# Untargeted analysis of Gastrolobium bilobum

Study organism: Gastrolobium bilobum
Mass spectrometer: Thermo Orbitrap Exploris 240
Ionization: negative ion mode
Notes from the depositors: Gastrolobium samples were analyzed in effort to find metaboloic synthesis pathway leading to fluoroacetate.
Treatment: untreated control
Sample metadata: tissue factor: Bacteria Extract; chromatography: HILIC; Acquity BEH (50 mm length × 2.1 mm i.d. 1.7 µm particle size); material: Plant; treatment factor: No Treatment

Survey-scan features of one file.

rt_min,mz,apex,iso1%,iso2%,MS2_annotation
1.70,189.858,1.6e5,-,-,
1.70,248.922,1.5e5,-,-,
1.71,362.970,2.7e5,-,-,
1.71,215.877,1.5e5,-,-,
1.71,208.935,2.1e6,-,-,
1.71,80.975,2.8e5,-,-,
1.71,172.868,1.6e5,-,-,
1.72,91.004,4.4e7,-,-,
1.72,132.868,7.2e5,-,-,
1.72,102.957,3.6e5,-,-,
1.72,288.909,2.5e5,-,-,
1.73,362.099,4.7e5,-,-,
1.73,286.951,2.3e5,-,-,
1.73,250.982,1.6e5,-,-,
1.73,68.996,1.5e5,-,-,
1.73,180.900,2.2e5,-,-,
1.73,142.982,1.4e5,-,-,
1.75,61.988,3.5e6,-,-,
1.75,91.004,4.3e7,-,-,
1.75,132.868,9.9e5,-,-,
1.75,118.993,2.2e5,-,-,
1.75,104.954,1.4e5,-,-,
1.76,146.966,1.3e6,-,-,
1.76,146.939,2.2e5,-,-,
1.77,232.925,2.4e5,-,-,
1.77,91.004,4.4e7,-,-,
1.78,238.932,2.0e5,-,-,
1.79,132.868,1.2e6,-,-,
1.81,218.963,7.8e5,-,-,
1.81,326.111,3.9e5,-,-,
1.81,316.082,2.4e5,-,-,
1.81,343.101,1.7e5,-,-,
1.81,68.996,1.3e5,-,-,
1.81,172.958,8.4e5,-,-,
1.81,306.919,1.8e5,-,-,
1.82,197.963,3.3e5,-,-,
1.82,299.919,1.8e5,-,-,
1.83,144.977,2.9e5,-,-,
1.83,98.972,2.2e5,-,-,
1.84,91.004,4.5e7,-,-,
1.84,93.008,4.6e5,-,-,
1.84,258.916,3.2e5,-,-,
1.85,132.868,1.4e6,-,-,
1.85,134.865,1.1e6,-,-,
1.85,462.878,2.0e5,-,-,
1.85,92.007,1.2e6,-,-,
1.85,190.928,6.6e5,-,-,
1.86,157.062,1.1e6,7,-,C6H9N2O3-
1.86,326.903,4.3e5,-,-,
1.86,193.039,3.2e5,-,-,
1.86,109.041,2.0e5,-,-,
1.87,136.863,4.8e5,-,-,
1.87,264.934,2.1e5,-,-,
1.87,155.874,2.0e5,-,-,
1.87,235.926,1.4e5,-,-,
1.88,129.976,4.1e5,-,-,
1.88,332.922,2.7e5,-,-,
1.89,394.891,5.8e5,10,-,
1.89,530.866,1.5e5,-,-,
1.90,180.973,7.3e5,5,-,
1.90,400.909,2.4e5,-,-,
1.90,468.897,1.8e5,-,-,
1.90,248.960,2.1e6,6,2,
1.91,91.004,4.7e7,-,-,
1.91,316.948,2.0e6,7,-,
1.91,384.935,1.5e6,-,-,
1.91,452.923,1.1e6,10,4,
1.92,520.910,8.3e5,8,5,
1.92,588.897,6.3e5,11,-,
1.92,656.885,4.5e5,12,-,
1.92,724.872,3.0e5,22,-,
1.92,690.878,2.5e5,-,-,
1.92,792.860,1.9e5,-,-,
1.92,758.866,1.8e5,-,-,
1.92,622.892,1.3e5,-,-,
1.93,112.986,1.2e7,2,1,C2F3O2-
1.94,75.009,1.9e5,-,-,
1.94,204.029,1.7e6,-,-,
1.94,136.042,7.2e5,-,-,
1.94,295.072,6.3e5,-,-,
1.94,272.016,5.1e5,-,-,
1.94,340.004,3.3e5,-,-,
1.94,98.025,2.6e5,-,-,
1.94,407.991,2.1e5,-,-,
1.94,116.035,1.9e5,-,-,
1.94,475.979,1.7e5,-,-,
1.95,132.868,7.7e5,-,-,
1.95,221.019,6.8e5,-,-,
1.95,93.008,4.6e5,-,-,
1.95,196.023,1.7e5,-,-,
1.96,91.004,4.5e7,-,-,
1.97,89.024,4.8e5,-,-,C3H5O3-
1.99,462.878,1.6e5,-,-,
1.99,394.891,5.2e5,-,-,
2.01,91.000,3.7e5,-,-,
2.02,157.062,1.1e6,-,-,C6H9N2O3-
2.02,225.049,8.0e5,-,-,
2.02,242.039,4.1e5,-,-,
2.02,293.037,1.8e5,-,-,
2.03,132.868,1.1e6,-,-,
2.03,155.874,1.5e5,-,-,
2.04,91.004,4.3e7,-,-,
2.06,159.077,1.5e5,-,-,
2.06,92.007,1.0e6,-,-,
2.07,146.966,6.5e5,-,-,
2.07,231.932,1.4e6,-,-,
2.07,299.919,5.5e5,14,-,
2.07,187.942,1.9e5,-,-,
2.07,435.894,1.9e5,23,-,
2.07,387.115,2.2e5,16,-,
2.08,132.868,9.9e5,-,-,
2.08,367.907,4.8e5,23,-,
2.09,91.004,4.3e7,-,-,
2.10,61.988,1.5e6,-,-,
2.10,132.868,1.0e6,-,-,
2.10,196.109,1.5e5,-,-,
2.10,129.976,5.0e5,-,-,
2.13,129.976,4.9e5,-,-,
2.13,146.966,9.9e5,-,-,
2.14,61.988,1.9e6,-,-,
2.14,197.963,3.0e5,-,-,
2.14,276.066,4.2e5,-,-,
2.14,344.053,1.9e5,-,-,
2.14,216.993,1.4e5,-,-,
2.15,232.931,1.7e5,18,-,
2.15,172.062,2.3e5,-,-,
2.16,236.015,2.6e5,-,-,
2.16,304.003,1.9e5,-,-,
2.17,146.966,9.8e5,-,-,
2.17,214.033,1.8e5,-,-,
2.18,91.004,4.1e7,-,-,
2.20,91.004,4.2e7,-,-,
2.20,61.988,1.3e6,-,-,
2.20,93.008,4.3e5,-,-,
2.20,326.903,3.2e5,-,-,
2.22,132.868,1.1e6,-,-,
2.24,91.004,4.2e7,-,-,
2.24,61.988,1.3e6,-,-,
2.24,132.868,1.0e6,-,-,
2.26,61.988,1.4e6,-,-,
2.27,132.868,1.1e6,-,-,
2.29,146.966,9.4e5,-,-,
2.30,61.988,1.4e6,-,-,
2.30,91.004,4.2e7,-,-,
2.32,258.916,2.7e5,-,-,
2.34,91.004,4.3e7,2,-,
2.34,61.988,1.4e6,-,-,
2.34,328.904,2.4e5,-,-,
2.34,396.891,1.4e5,-,-,
2.35,170.871,1.7e5,-,-,
2.36,92.007,1.0e6,-,-,
2.36,338.859,3.5e5,8,-,
2.36,408.847,1.7e5,-,-,
2.36,488.789,1.4e5,-,-,
2.36,410.842,1.3e5,-,-,
2.37,192.929,1.5e6,4,41,
2.37,340.860,9.0e5,7,79,
2.37,146.923,8.4e5,-,-,
2.37,148.919,3.5e5,-,-,
2.37,102.934,2.3e5,-,-,
2.37,148.939,2.3e5,-,-,
2.37,344.851,2.3e5,-,-,
2.37,490.785,1.7e5,-,-,
2.37,235.926,1.6e5,-,-,
2.37,209.919,1.8e5,-,-,
2.38,260.916,2.6e5,-,-,
2.39,93.008,4.6e5,-,-,
2.39,91.000,3.5e5,-,-,
2.41,132.868,1.4e6,-,-,
2.41,180.973,1.4e5,-,-,
2.42,146.966,7.6e5,-,-,
2.42,91.008,3.3e5,-,-,
2.42,61.988,1.2e6,-,-,
2.42,91.000,3.3e5,-,-,
2.44,136.863,4.9e5,-,-,
2.44,129.976,3.2e5,-,-,
2.44,248.960,1.7e5,-,-,
2.45,134.865,1.2e6,-,-,
2.45,394.891,2.6e5,-,-,
2.45,189.932,1.6e5,-,-,
2.45,232.764,1.3e5,-,-,
2.46,132.868,1.5e6,-,-,
2.46,61.988,1.1e6,-,-,
2.46,258.916,3.1e5,-,-,
2.46,326.903,2.8e5,-,-,
2.46,197.963,2.3e5,-,-,
2.46,91.004,4.1e7,2,-,
2.48,294.953,1.5e5,-,-,
2.48,158.979,1.6e6,11,15,
2.48,272.959,1.2e6,27,27,
2.48,226.966,5.4e5,17,13,
2.48,294.880,3.4e5,-,-,
2.48,289.949,2.7e5,-,-,
2.48,321.899,1.8e5,-,-,
2.49,304.909,8.6e5,21,21,
2.49,126.881,1.5e5,-,-,
2.49,96.960,2.7e5,-,-,
2.50,61.988,1.9e6,-,-,
2.50,245.984,6.7e5,-,-,
2.50,187.861,4.3e5,-,-,
2.50,162.839,2.8e5,-,-,
2.50,216.909,1.4e5,-,-,
2.51,160.842,3.0e5,-,-,
2.51,189.858,2.8e5,-,-,
2.51,214.880,1.3e5,-,-,
2.52,96.960,1.5e5,-,-,
2.53,91.004,4.4e7,2,-,
2.54,146.939,7.3e5,-,-,
2.55,132.868,1.2e6,-,-,
2.55,326.903,1.7e5,-,-,
2.55,197.963,1.3e5,-,-,
2.56,146.939,7.0e5,-,-,
2.56,207.919,4.2e5,-,-,
2.57,93.008,4.6e5,-,-,
2.58,91.004,4.2e7,-,-,
2.58,172.868,4.2e5,-,-,
2.59,170.871,6.1e5,-,-,
2.59,136.910,3.0e5,-,-,
2.60,98.907,2.3e5,-,-,
2.60,288.937,1.5e5,-,-,
2.60,180.900,8.3e5,-,-,
2.62,91.004,4.1e7,-,-,
2.62,132.868,1.0e6,-,-,
2.64,174.956,2.9e6,-,-,
2.64,242.944,3.1e5,-,-,
2.64,182.897,2.9e5,-,-,
2.64,126.881,1.8e5,-,-,
2.64,434.871,1.4e5,-,-,
2.65,304.915,4.5e5,7,-,
2.65,450.844,2.0e5,-,-,
2.65,91.004,4.2e7,-,-,
2.67,372.902,1.9e5,-,-,
2.68,320.886,6.2e5,-,-,
2.68,146.961,1.3e5,-,-,
2.68,146.939,7.5e5,-,-,
2.70,146.939,7.0e5,-,-,
2.71,388.874,2.2e5,-,-,
2.72,92.007,1.0e6,-,-,
2.72,61.988,6.8e5,-,-,
2.73,466.816,1.4e5,-,-,
2.76,93.008,4.2e5,-,-,
2.76,91.004,4.0e7,-,-,
2.76,132.868,8.3e5,-,-,
2.77,146.939,7.7e5,-,-,
2.79,91.004,4.1e7,2,-,
2.81,146.939,8.0e5,-,-,
2.83,93.008,4.0e5,-,-,
2.84,132.868,7.4e5,-,-,
2.84,61.988,6.2e5,-,-,
2.86,91.004,3.8e7,-,-,
2.87,102.949,1.7e5,-,-,
2.89,132.868,7.9e5,-,-,
2.89,61.988,7.1e5,-,-,
2.89,336.859,6.2e5,-,-,
2.90,91.004,4.2e7,-,-,
2.92,146.939,9.0e5,-,-,
2.93,61.988,7.8e5,-,-,
2.93,93.008,4.6e5,-,-,
2.93,326.830,2.8e5,-,-,
2.93,180.973,2.7e6,4,-,
2.93,91.000,3.5e5,-,-,
2.93,235.926,2.9e5,-,-,
2.93,228.960,2.1e5,-,-,
2.94,230.956,1.1e6,-,-,
2.94,256.955,1.7e6,-,-,
2.94,178.978,1.4e6,-,-,
2.94,204.957,2.2e5,-,-,
2.94,306.937,1.6e5,-,-,
2.94,154.974,5.4e5,-,-,
2.94,152.979,2.7e5,-,-,
2.95,206.973,2.6e6,-,-,
2.95,190.928,2.1e6,-,-,
2.95,132.992,4.4e5,-,-,
2.95,183.992,4.5e5,-,-,
2.96,91.004,4.6e7,-,-,
2.96,199.887,2.0e5,-,-,
2.96,224.909,1.7e5,-,-,
2.97,228.994,6.0e6,4,-,C4H3F6O4-
2.97,197.890,5.8e5,-,-,
2.97,188.933,1.5e5,-,-,
2.98,132.868,9.6e5,-,-,
2.98,386.841,2.4e5,-,-,
2.98,91.004,4.7e7,2,1,
2.98,182.989,1.3e7,-,-,C3HF6O2-
2.99,296.981,2.2e5,-,-,
3.01,132.868,9.2e5,-,-,
3.02,61.988,1.1e6,-,-,
3.02,89.024,5.4e5,-,-,C3H5O3-
3.03,189.858,2.2e5,-,-,
3.03,92.007,1.1e6,-,-,
3.05,472.833,1.5e5,-,-,
3.06,132.868,8.6e5,-,-,
3.06,160.842,2.3e5,-,-,
3.07,91.004,4.5e7,-,-,
3.07,75.009,1.5e5,-,-,
3.08,132.868,8.2e5,-,-,
3.08,89.024,4.4e5,-,-,C3H5O3-
3.10,132.868,7.9e5,-,-,
3.12,61.988,1.4e6,-,-,
3.13,93.008,4.7e5,-,-,
3.13,91.004,4.4e7,-,-,
3.14,146.966,9.4e5,-,-,
3.16,61.988,1.4e6,-,-,
3.18,91.004,4.5e7,-,-,
3.21,258.916,4.1e5,-,-,
3.24,146.966,1.1e6,-,-,
3.24,93.008,4.5e5,-,-,
3.25,91.004,4.3e7,2,-,
3.26,326.903,3.8e5,10,-,
3.27,394.891,2.9e5,-,-,
3.28,93.008,4.3e5,-,-,
3.28,91.000,4.2e5,-,-,
3.29,61.988,1.6e6,-,-,
3.30,92.007,1.0e6,-,-,
3.31,93.008,4.3e5,-,-,
3.32,92.007,1.0e6,-,-,
3.34,132.868,7.2e5,-,-,
3.35,91.004,4.3e7,-,-,
3.35,248.960,3.4e5,-,-,
3.36,129.976,3.3e5,-,-,
3.37,91.004,4.3e7,-,-,
3.38,162.839,2.5e5,-,-,
3.41,61.988,2.2e6,-,-,
3.41,316.948,1.9e5,-,-,
3.41,102.957,1.5e5,-,-,
3.43,61.988,2.2e6,-,-,
3.43,197.963,4.0e5,-,-,
3.44,91.004,4.1e7,2,-,
3.46,129.976,3.0e5,-,-,
3.46,91.004,3.8e7,2,-,
3.47,144.923,5.6e5,-,-,
3.47,100.934,5.4e5,-,-,
3.47,146.966,1.9e6,-,-,
3.48,119.947,1.6e5,-,-,
3.49,61.988,2.4e6,-,-,
3.49,116.929,4.4e5,-,-,
3.51,194.906,2.1e5,-,-,
3.53,116.929,6.5e5,-,-,
3.54,213.880,2.3e5,-,-,
3.54,91.004,3.7e7,-,-,
3.54,93.008,3.8e5,-,-,
3.55,101.934,2.9e5,-,-,
3.57,116.929,8.5e5,-,-,
3.58,101.934,3.4e5,-,-,
3.60,116.929,8.1e5,-,-,
3.60,92.007,8.1e5,-,-,
3.61,100.934,3.5e6,-,-,
3.61,144.923,3.1e6,-,-,
3.63,101.934,4.4e5,-,-,
3.64,100.934,3.8e6,-,-,
3.64,93.008,3.3e5,-,-,
3.66,146.966,7.4e5,-,-,
3.66,145.924,4.6e5,-,-,
3.68,100.934,3.8e6,-,-,
3.68,91.004,3.3e7,-,-,
3.68,144.923,3.6e6,-,-,
3.70,61.988,1.7e6,-,-,
3.72,145.924,4.5e5,-,-,
3.72,146.966,6.8e5,-,-,
3.74,91.004,3.2e7,-,-,
3.75,61.988,1.8e6,-,-,
3.75,116.929,5.6e5,-,-,
3.76,145.924,4.2e5,-,-,
3.77,91.004,3.3e7,-,-,
